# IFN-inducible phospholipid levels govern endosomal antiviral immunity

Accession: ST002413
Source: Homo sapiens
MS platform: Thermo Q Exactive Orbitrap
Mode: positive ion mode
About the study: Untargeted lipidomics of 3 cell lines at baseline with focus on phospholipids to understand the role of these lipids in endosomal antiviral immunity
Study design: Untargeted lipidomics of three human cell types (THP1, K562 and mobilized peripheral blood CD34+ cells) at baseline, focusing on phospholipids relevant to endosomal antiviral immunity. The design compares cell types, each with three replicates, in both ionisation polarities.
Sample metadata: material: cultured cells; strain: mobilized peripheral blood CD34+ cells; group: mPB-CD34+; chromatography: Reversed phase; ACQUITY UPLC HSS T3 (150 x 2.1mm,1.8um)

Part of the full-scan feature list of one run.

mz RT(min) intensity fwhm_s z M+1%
476.3584 6.26 2.5e4 13 1 48
768.5373 6.26 7.9e3 15 - -
238.2279 6.26 7.5e3 40 - -
132.1467 6.26 7.3e3 13 - -
165.1388 6.26 6.9e3 20 - -
172.1697 6.26 6.5e3 16 - -
804.6040 6.28 2.6e4 11 1 52
454.2930 6.28 2.4e4 4 - -
141.1331 6.28 1.6e4 32 - -
547.3605 6.28 1.1e4 10 - -
132.1546 6.28 7.6e3 14 - -
232.1446 6.28 6.6e3 21 - -
252.2281 6.28 6.5e3 9 - -
176.1435 6.29 1.0e4 454 - -
343.2956 6.29 8.4e3 15 - -
235.1696 6.29 7.5e3 8 - -
175.9853 6.29 7.5e3 11 - -
239.9777 6.29 6.2e3 6 - -
283.2267 6.29 6.0e3 6 - -
480.3087 6.31 2.9e4 4 1 39
421.2713 6.31 1.9e4 28 - -
141.1432 6.31 1.8e4 155 - -
531.3871 6.31 1.1e4 11 - -
242.2115 6.31 7.6e3 7 - -
425.3746 6.32 3.7e4 5 - -
219.0542 6.32 9.8e3 339 - -
214.1803 6.32 9.1e3 38 - -
295.2268 6.32 7.9e3 8 - -
183.1494 6.32 7.4e3 10 - -
760.5780 6.34 4.0e4 9 1 51
177.1388 6.34 6.9e3 46 - -
196.1811 6.34 6.6e3 15 - -
429.3188 6.34 6.3e3 4 - -
127.1271 6.35 1.7e4 29 - -
484.4128 6.35 1.6e4 13 - -
544.3375 6.35 1.5e4 4 - -
446.2368 6.35 7.6e3 18 - -
259.0968 6.35 7.3e3 9 - -
251.0468 6.37 3.9e4 11 - -
132.1331 6.37 2.6e4 25 - -
421.2250 6.37 9.5e3 10 - -
141.0915 6.37 8.4e3 6 - -
282.2791 6.37 8.0e3 7 - -
487.3606 6.38 3.3e4 12 1 27
319.2845 6.38 3.0e4 5 - -
377.3373 6.38 2.6e4 5 - -
336.3110 6.38 1.8e4 5 - -
523.4321 6.38 1.7e4 11 - -
503.3348 6.38 1.3e4 11 - -
211.1693 6.38 7.9e3 63 - -
314.2691 6.38 7.2e3 16 - -
384.3584 6.40 1.2e4 20 - -
450.2768 6.40 8.7e3 7 - -
136.0216 6.40 6.0e3 5 - -
716.5517 6.41 7.0e4 9 1 39
412.3900 6.41 4.7e4 10 1 23
132.1418 6.41 4.4e4 5 - -
485.1127 6.41 3.3e4 2 - -
463.1306 6.41 2.5e4 4 - -
376.3185 6.41 1.9e4 9 - -
415.3234 6.41 9.9e3 15 - -
660.4675 6.41 9.0e3 4 - -
263.1704 6.41 8.5e3 33 - -
225.1485 6.41 8.4e3 7 - -
230.1399 6.41 8.0e3 22 - -
319.2991 6.41 7.7e3 4 - -
178.1591 6.41 6.3e3 7 - -
336.3260 6.43 7.1e4 11 1 22
132.1217 6.43 8.6e3 13 - -
201.9757 6.43 6.0e3 13 - -
143.1181 6.44 8.0e3 317 - -
150.0267 6.44 7.8e3 26 - -
127.0869 6.44 7.3e3 35 - -
168.1133 6.44 7.0e3 13 - -
724.5106 6.44 6.9e3 5 - -
196.1891 6.44 6.6e3 26 - -
392.3135 6.46 2.6e4 11 - -
197.2106 6.46 1.3e4 13 - -
459.3082 6.46 1.0e4 12 - -
554.4263 6.46 9.3e3 7 - -
231.1858 6.46 8.5e3 43 - -
672.5255 6.47 9.5e4 9 1 38
464.3584 6.47 2.0e4 9 - -
505.3841 6.47 1.5e4 8 - -
508.4574 6.47 1.3e4 13 - -
249.2431 6.47 7.4e3 26 - -
357.3474 6.47 7.3e3 7 - -
480.3086 6.49 8.2e4 5 1 25
479.4056 6.49 5.6e4 13 1 27
402.3578 6.49 4.5e4 11 1 22
286.9307 6.49 8.2e3 7 - -
185.0824 6.49 5.7e3 8 - -
694.4651 6.50 2.0e4 4 - -
421.3517 6.50 1.2e4 15 - -
490.3736 6.50 1.0e4 9 - -
474.2677 6.50 6.1e3 8 - -
443.3344 6.52 7.4e4 12 1 25
275.2582 6.52 2.0e4 5 - -
530.3243 6.52 1.6e4 4 - -
755.5307 6.52 9.4e3 4 - -
636.4233 6.52 8.8e3 8 - -
132.1545 6.52 6.9e3 7 - -
235.2501 6.53 1.4e4 11 - -
346.3317 6.53 1.3e4 15 - -
249.2670 6.53 9.2e3 17 - -
141.0914 6.53 8.9e3 20 - -
510.4005 6.53 8.7e3 8 - -
242.2843 6.53 8.5e3 32 - -
181.0331 6.53 7.6e3 104 - -
335.2942 6.53 5.6e3 7 - -
374.3030 6.55 2.2e4 11 - -
255.2320 6.55 1.8e4 612 - -
156.0788 6.55 9.4e3 122 - -
453.4414 6.55 9.0e3 6 - -
288.2535 6.55 8.3e3 15 - -
184.8890 6.55 8.1e3 63 - -
127.1193 6.55 6.7e3 9 - -
352.3210 6.56 8.7e4 11 1 23
733.5176 6.56 1.7e4 5 2 74
439.4256 6.56 1.5e4 11 - -
197.1939 6.56 1.4e4 31 - -
223.1694 6.56 1.0e4 352 - -
855.5855 6.56 1.0e4 5 - -
285.2425 6.56 8.1e3 38 - -
680.4837 6.56 7.2e3 7 - -
283.2268 6.56 6.3e3 9 - -
157.0973 6.58 7.1e3 29 - -
227.2117 6.58 6.8e3 15 - -
711.5053 6.59 2.1e4 5 2 70
589.3275 6.59 1.8e4 5 - -
628.9583 6.59 9.6e3 22 - -
548.9137 6.59 7.7e3 10 - -
225.1486 6.59 7.4e3 22 - -
480.3344 6.59 7.4e3 13 - -
171.1128 6.59 6.9e3 37 - -
182.1653 6.59 6.2e3 17 - -
263.2370 6.59 6.1e3 11 - -
394.3528 6.61 8.6e4 13 1 27
435.3794 6.61 7.8e4 13 1 27
372.3472 6.61 5.4e4 16 1 27
399.3083 6.61 3.4e4 11 - -
360.3624 6.61 2.9e4 12 1 26
235.2499 6.61 1.3e4 9 - -
674.4829 6.61 1.2e4 5 - -
684.3961 6.61 1.2e4 16 - -
220.9711 6.61 1.1e4 262 - -
532.9394 6.61 8.2e3 9 - -
689.4920 6.62 2.1e4 7 2 88
464.4310 6.62 1.4e4 13 - -
432.3321 6.62 9.2e3 7 - -
433.3318 6.62 8.5e3 11 - -
343.2844 6.62 8.4e3 5 - -
768.5374 6.62 8.1e3 7 - -
167.0340 6.62 8.0e3 27 - -
221.2111 6.62 5.6e3 7 - -
377.3262 6.64 2.9e4 14 - -
286.9308 6.64 7.0e3 5 - -
140.9914 6.64 6.1e3 10 - -
192.1384 6.64 6.0e3 7 - -
541.4687 6.65 1.1e4 5 - -
188.1435 6.65 9.3e3 185 - -
667.4787 6.68 3.5e4 5 2 66
156.1021 6.68 7.7e3 10 - -
420.3319 6.71 4.3e4 78 1 25
259.2826 6.71 3.3e4 47 - -
132.1333 6.71 2.8e4 15 - -
650.4389 6.71 6.9e4 7 1 38
461.3585 6.71 4.0e4 11 1 28
645.4657 6.71 3.9e4 5 2 77
724.5110 6.71 1.1e4 7 - -
285.2254 6.71 8.5e3 33 - -
438.2979 6.74 1.5e4 4 - -
545.4023 6.74 1.0e4 6 - -
504.3905 6.74 1.7e4 9 - -
389.4101 6.74 1.3e4 44 - -
171.1323 6.74 9.6e3 299 - -
232.1446 6.74 8.7e3 7 - -
155.1069 6.74 7.9e3 15 - -
612.9849 6.74 7.3e3 14 - -
216.0909 6.74 7.3e3 11 - -
469.3520 6.74 7.1e3 4 - -
166.1228 6.74 7.0e3 22 - -
302.9741 6.74 6.5e3 13 - -
244.1910 6.74 5.7e3 7 - -
375.3945 6.77 4.3e4 56 - -
623.4526 6.77 3.6e4 4 2 75
155.1478 6.77 2.3e4 93 - -
350.3265 6.77 1.8e4 15 - -
151.0967 6.77 1.1e4 51 - -
280.2637 6.77 1.0e4 23 - -
561.3766 6.77 1.0e4 9 - -
183.1777 6.77 6.6e3 36 - -
391.3530 6.77 4.0e4 13 1 25
399.3257 6.77 1.9e4 11 - -
680.4853 6.77 1.7e4 5 - -
802.5885 6.77 1.6e4 4 - -
333.3003 6.77 1.2e4 15 - -
416.3733 6.77 7.1e3 9 - -
195.0879 6.77 6.7e3 11 - -
417.3364 6.80 4.5e4 5 1 30
132.1436 6.80 3.1e4 82 - -
435.3470 6.80 1.9e4 5 - -
235.2502 6.80 1.5e4 6 - -
477.3940 6.80 9.9e3 4 - -
201.9757 6.80 8.0e3 20 - -
222.2199 6.80 7.0e3 24 - -
218.1906 6.80 6.0e3 11 - -
601.4397 6.80 3.6e4 5 2 64
134.1177 6.80 1.5e4 400 - -
132.1549 6.80 8.3e3 10 - -
688.4986 6.83 3.8e4 5 1 38
164.1435 6.83 7.7e3 17 - -
165.1387 6.83 7.2e3 11 - -
179.1755 6.83 6.7e3 15 - -
214.1803 6.83 6.7e3 15 - -
818.6193 6.83 1.7e4 4 - -
758.5617 6.83 1.4e4 4 - -
132.1222 6.83 9.9e3 22 - -
182.1654 6.83 7.4e3 4 - -
298.2376 6.83 5.7e3 12 - -
398.3629 6.86 4.0e4 17 1 25
501.3762 6.86 3.3e4 8 - -
517.3506 6.86 1.4e4 11 - -
225.2325 6.86 1.3e4 27 - -
532.9399 6.86 7.3e3 9 - -
210.1969 6.86 6.4e3 7 - -
141.1853 6.86 6.3e3 27 - -
579.4264 6.86 3.4e4 5 2 67
636.4595 6.86 1.7e4 7 - -
537.4476 6.86 1.7e4 9 - -
476.3066 6.86 1.0e4 33 - -
249.2430 6.86 9.3e3 18 - -
252.2281 6.86 7.7e3 19 - -
295.2269 6.86 7.7e3 5 - -
172.1697 6.86 6.5e3 9 - -
186.1854 6.86 6.3e3 13 - -
480.3348 6.86 5.9e3 11 - -
132.1335 6.89 2.9e4 20 - -
141.1329 6.89 1.8e4 33 - -
557.4134 6.89 3.1e4 5 2 54
714.5361 6.89 1.8e4 5 - -
151.1231 6.89 7.6e3 31 - -
774.5935 6.92 2.2e4 5 - -
235.2485 6.92 1.8e4 47 - -
127.1280 6.92 1.3e4 24 - -
614.4471 6.92 1.2e4 4 - -
376.3979 6.92 1.1e4 57 - -
374.3030 6.92 8.1e3 9 - -
612.9842 6.92 7.5e3 13 - -
311.2569 6.92 6.8e3 13 - -
169.1338 6.92 1.1e4 449 - -
227.2117 6.92 7.8e3 9 - -
232.1448 6.92 6.1e3 8 - -
298.3470 6.95 1.8e4 36 - -
302.3055 6.95 8.3e3 9 - -
285.3344 6.95 7.3e3 20 - -
181.0332 6.95 6.9e3 14 - -
457.3500 6.95 7.6e4 9 - -
637.3053 6.95 6.7e4 4 1 42
493.4212 6.95 5.2e4 7 1 28
695.3583 6.95 4.0e4 4 - -
535.4004 6.95 2.8e4 5 2 77
518.4053 6.95 2.1e4 7 - -
592.4338 6.95 2.1e4 5 - -
522.4731 6.95 1.5e4 13 - -
1052.7646 6.95 1.1e4 4 - -
435.3670 6.95 8.2e3 9 - -
362.9572 6.95 6.1e3 8 - -
730.5676 6.98 3.3e4 4 1 41
670.5103 6.98 1.6e4 4 - -
473.3237 6.98 1.1e4 7 - -
338.3416 6.98 7.8e3 13 - -
416.3731 6.98 7.6e3 6 - -
278.2886 6.98 7.0e3 18 - -
199.1694 6.99 8.5e3 60 - -
244.1910 6.99 7.3e3 7 - -
300.2898 7.01 4.7e4 5 - -
513.3875 7.01 2.4e4 4 2 53
1008.7403 7.01 1.6e4 4 - -
286.9309 7.01 8.2e3 16 - -
195.1381 7.01 7.4e3 34 - -
284.3312 7.02 4.2e4 38 - -
225.1485 7.02 8.2e3 16 - -
421.3347 7.02 7.5e3 16 - -
136.0872 7.02 6.9e3 10 - -
182.1653 7.02 6.7e3 12 - -
156.1021 7.02 6.0e3 11 - -
427.3893 7.04 2.0e4 7 - -
141.1330 7.04 1.7e4 15 - -
686.5411 7.05 4.4e4 5 1 32
430.2711 7.05 2.1e4 5 - -
548.4076 7.05 1.6e4 4 - -
301.2113 7.05 1.6e4 6 - -
164.1283 7.05 1.1e4 239 - -
437.1942 7.05 1.1e4 4 - -
164.9207 7.05 1.1e4 234 - -
446.2366 7.05 1.0e4 106 - -
170.1289 7.07 8.7e4 599 - -
524.3721 7.07 4.6e4 4 1 26
626.4836 7.07 1.8e4 4 - -
488.3245 7.07 1.7e4 6 - -
491.3739 7.07 1.7e4 6 2 62
964.7132 7.07 1.5e4 4 - -
425.2872 7.07 1.3e4 9 - -
141.0913 7.07 9.7e3 9 - -
478.1714 7.07 9.5e3 7 - -
403.3054 7.07 8.7e3 13 - -
297.2790 7.07 7.6e3 9 - -
150.1278 7.07 7.3e3 7 - -
185.1730 7.07 7.1e3 16 - -
478.4466 7.08 2.1e4 7 - -
140.1264 7.08 1.2e4 271 - -
214.2530 7.08 1.0e4 51 - -
855.5859 7.08 1.0e4 28 - -
127.0869 7.08 7.7e3 38 - -
177.1387 7.08 7.4e3 7 - -
516.9656 7.08 7.1e3 9 - -
460.3628 7.08 5.8e3 5 - -
391.3416 7.10 2.4e4 13 - -
408.3683 7.11 9.2e4 11 1 25
449.3949 7.11 6.8e4 12 1 25
416.3481 7.11 4.4e4 5 1 22
413.3237 7.11 3.9e4 13 - -
330.3366 7.11 2.0e4 13 - -
200.1645 7.11 1.6e4 20 - -
490.3738 7.11 9.6e3 6 - -
155.1001 7.11 7.7e3 9 - -
182.0319 7.11 7.1e3 29 - -
286.2489 7.11 7.1e3 15 - -
920.6875 7.13 1.8e4 4 - -
696.5243 7.13 1.0e4 4 - -
251.0467 7.13 7.4e3 12 - -
184.1825 7.13 6.9e3 9 - -
642.5149 7.14 6.3e4 4 1 44
445.2333 7.14 3.7e4 210 - -
355.3400 7.14 1.5e4 11 - -
582.4576 7.14 1.1e4 4 - -
265.2164 7.14 9.6e3 459 - -
466.9110 7.14 8.8e3 9 - -
332.2904 7.14 7.7e3 9 - -
344.9844 7.14 7.3e3 15 - -
302.9740 7.14 6.3e3 7 - -
162.1279 7.16 2.1e4 449 - -
169.1641 7.16 8.6e3 36 - -
876.6616 7.17 2.4e4 4 - -
263.1705 7.17 1.0e4 52 - -
132.1548 7.17 8.8e3 9 - -
447.3469 7.17 8.2e3 15 - -
302.3053 7.17 6.3e3 9 - -
435.3796 7.17 6.2e3 4 - -
192.9446 7.17 5.8e3 9 - -
141.1855 7.19 6.4e3 9 - -
283.2266 7.19 5.8e3 14 - -
554.1759 7.20 4.3e4 4 - -
482.3243 7.20 2.6e4 5 - -
493.3994 7.20 1.5e4 4 - -
311.2945 7.20 9.6e3 54 - -
285.2254 7.20 9.5e3 33 - -
168.1747 7.20 7.4e3 25 - -
185.1729 7.20 7.3e3 7 - -
474.2679 7.20 6.1e3 10 - -
598.4889 7.22 7.1e4 4 1 33
354.3366 7.22 6.1e4 11 - -
376.3187 7.22 3.7e4 11 1 22
270.2791 7.22 2.8e4 9 - -
441.4414 7.22 1.5e4 11 - -
791.5597 7.22 1.1e4 4 2 94
417.3360 7.22 1.1e4 9 - -
235.2220 7.22 6.1e3 9 - -
336.3260 7.23 4.3e4 11 1 27
132.1334 7.23 3.3e4 31 - -
832.6349 7.23 2.1e4 5 - -
230.1398 7.23 7.8e3 37 - -
184.1826 7.23 7.7e3 6 - -
405.3687 7.25 4.3e4 11 1 27
769.5462 7.25 1.6e4 6 2 96
369.2974 7.25 1.1e4 13 - -
242.2844 7.25 7.5e3 27 - -
364.3421 7.26 2.0e4 13 - -
168.1133 7.26 7.9e3 16 - -
644.9321 7.26 7.7e3 5 - -
263.2371 7.26 6.4e3 20 - -
747.5336 7.28 2.0e4 4 2 98
244.9539 7.28 6.1e3 6 - -
148.1122 7.29 1.2e4 459 - -
132.1468 7.29 9.0e3 27 - -
156.0787 7.29 9.0e3 36 - -
132.1220 7.29 8.1e3 7 - -
151.1232 7.29 7.7e3 16 - -
183.1493 7.29 7.6e3 27 - -
664.5095 7.29 7.5e3 4 - -
182.1654 7.29 7.0e3 18 - -
213.1851 7.29 6.6e3 9 - -
204.1749 7.29 6.2e3 7 - -
218.1906 7.29 5.6e3 10 - -
554.4628 7.31 7.8e4 5 1 37
788.6091 7.31 1.9e4 4 - -
184.8890 7.31 9.3e3 65 - -
725.5201 7.32 3.7e4 4 2 46
239.2482 7.32 1.6e4 24 - -
